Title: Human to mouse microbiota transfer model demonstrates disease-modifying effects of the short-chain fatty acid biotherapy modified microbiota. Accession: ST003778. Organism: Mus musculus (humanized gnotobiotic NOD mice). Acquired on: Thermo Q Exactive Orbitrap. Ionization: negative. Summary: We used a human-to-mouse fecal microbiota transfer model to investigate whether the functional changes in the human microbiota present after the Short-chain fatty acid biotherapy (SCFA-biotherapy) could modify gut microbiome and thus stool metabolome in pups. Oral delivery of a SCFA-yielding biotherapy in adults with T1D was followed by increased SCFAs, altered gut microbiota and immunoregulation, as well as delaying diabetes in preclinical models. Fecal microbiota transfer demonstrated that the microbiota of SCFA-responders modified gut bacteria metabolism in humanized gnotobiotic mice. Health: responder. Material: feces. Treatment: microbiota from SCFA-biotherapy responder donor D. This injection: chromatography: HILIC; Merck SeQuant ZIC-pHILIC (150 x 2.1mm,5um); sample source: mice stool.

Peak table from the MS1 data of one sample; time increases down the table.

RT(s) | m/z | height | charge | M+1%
5 | 109.0405 | 5.6e5 | - | -
5 | 107.0361 | 5.0e5 | - | -
5 | 145.0517 | 3.4e5 | - | -
5 | 163.0622 | 3.3e5 | - | -
5 | 132.0565 | 3.1e5 | - | -
5 | 136.0514 | 3.0e5 | - | -
5 | 91.0300 | 2.9e5 | - | -
5 | 148.0514 | 2.6e5 | - | -
22 | 106.0409 | 1.2e6 | 1 | 5
26 | 109.0406 | 2.6e5 | - | -
80 | 96.9696 | 2.7e5 | - | -
107 | 106.0409 | 1.3e6 | 1 | 6
107 | 107.0361 | 2.7e5 | - | -
144 | 106.0409 | 1.4e6 | 1 | 5
144 | 107.0361 | 3.0e5 | - | -
176 | 487.3051 | 8.4e5 | 1 | 29
176 | 713.4734 | 2.8e5 | 1 | 41
181 | 109.0406 | 4.9e5 | - | -
181 | 132.0565 | 2.7e5 | - | -
181 | 145.0516 | 2.6e5 | - | -
182 | 96.9696 | 2.9e5 | - | -
183 | 449.7504 | 3.0e5 | - | -
184 | 666.0590 | 1.0e6 | 1 | 58
184 | 1019.5038 | 3.5e5 | 1 | 77
184 | 451.8441 | 2.6e5 | - | -
185 | 509.7502 | 9.6e5 | 2 | 79
185 | 923.5041 | 7.5e5 | - | -
185 | 463.2607 | 3.9e5 | - | -
185 | 555.3351 | 2.8e5 | - | -
185 | 616.4618 | 2.6e5 | - | -
186 | 738.5070 | 1.5e6 | - | -
186 | 326.2247 | 1.2e6 | - | -
186 | 552.4630 | 1.1e6 | - | -
186 | 468.3058 | 5.4e5 | - | -
186 | 571.4360 | 3.5e5 | - | -
186 | 533.4572 | 2.9e5 | - | -
186 | 556.4439 | 2.6e5 | - | -
186 | 745.5020 | 5.3e5 | - | -
186 | 447.2685 | 3.4e5 | - | -
186 | 435.2328 | 2.8e5 | - | -
186 | 551.4665 | 2.8e5 | - | -
186 | 769.5010 | 2.6e5 | - | -
187 | 575.4673 | 1.1e6 | - | -
187 | 653.4568 | 8.3e5 | 1 | 56
187 | 449.2480 | 5.9e5 | - | -
187 | 285.2145 | 5.3e5 | - | -
187 | 817.5026 | 3.8e5 | - | -
187 | 462.7573 | 3.5e5 | - | -
187 | 524.4322 | 3.5e5 | - | -
187 | 276.2094 | 3.2e5 | - | -
187 | 510.7569 | 2.6e5 | - | -
188 | 639.4947 | 2.4e6 | 1 | 44
188 | 653.5100 | 1.6e6 | - | -
188 | 486.2565 | 7.1e5 | - | -
188 | 595.4910 | 6.9e5 | 1 | 38
188 | 506.3014 | 4.4e5 | - | -
188 | 565.3520 | 4.1e5 | - | -
188 | 476.3451 | 3.8e5 | - | -
189 | 511.3434 | 6.2e5 | - | -
189 | 428.3161 | 5.6e5 | - | -
189 | 538.4471 | 4.5e5 | - | -
190 | 591.4618 | 2.0e6 | 1 | 38
190 | 489.2756 | 9.9e5 | - | -
190 | 555.4410 | 7.2e5 | - | -
190 | 625.4786 | 6.8e5 | 1 | 46
190 | 577.4819 | 5.7e5 | - | -
191 | 505.2989 | 1.0e6 | - | -
191 | 287.2297 | 7.1e5 | - | -
191 | 312.2990 | 6.8e5 | - | -
192 | 467.3072 | 2.5e6 | - | -
192 | 100.9854 | 1.6e6 | - | -
192 | 394.3320 | 1.3e6 | - | -
192 | 714.5080 | 1.0e6 | - | -
192 | 589.4465 | 8.4e5 | - | -
192 | 549.2855 | 7.6e5 | - | -
193 | 567.4614 | 2.5e6 | 1 | 40
193 | 523.3059 | 2.2e6 | - | -
193 | 415.3575 | 1.9e6 | - | -
193 | 485.3155 | 1.8e6 | - | -
193 | 94.9804 | 1.4e6 | - | -
193 | 476.2911 | 1.3e6 | - | -
194 | 286.2225 | 2.4e6 | - | -
195 | 365.3416 | 1.8e6 | - | -
195 | 355.2638 | 1.5e6 | - | -
195 | 445.3623 | 1.1e6 | - | -
196 | 332.2672 | 2.0e6 | - | -
196 | 525.3235 | 1.8e6 | - | -
196 | 431.3166 | 1.6e6 | - | -
197 | 510.2915 | 1.9e6 | - | -
197 | 496.3140 | 2.2e6 | - | -
199 | 508.3168 | 2.7e6 | - | -
199 | 507.2744 | 2.3e6 | - | -
199 | 509.2510 | 2.3e6 | - | -
200 | 399.2532 | 2.5e6 | - | -
206 | 92.0656 | 2.7e6 | - | -
213 | 553.3185 | 2.7e6 | - | -
215 | 254.1255 | 1.8e6 | - | -
216 | 281.2066 | 2.7e6 | - | -
216 | 285.2432 | 2.4e6 | - | -
217 | 636.5274 | 2.0e6 | - | -
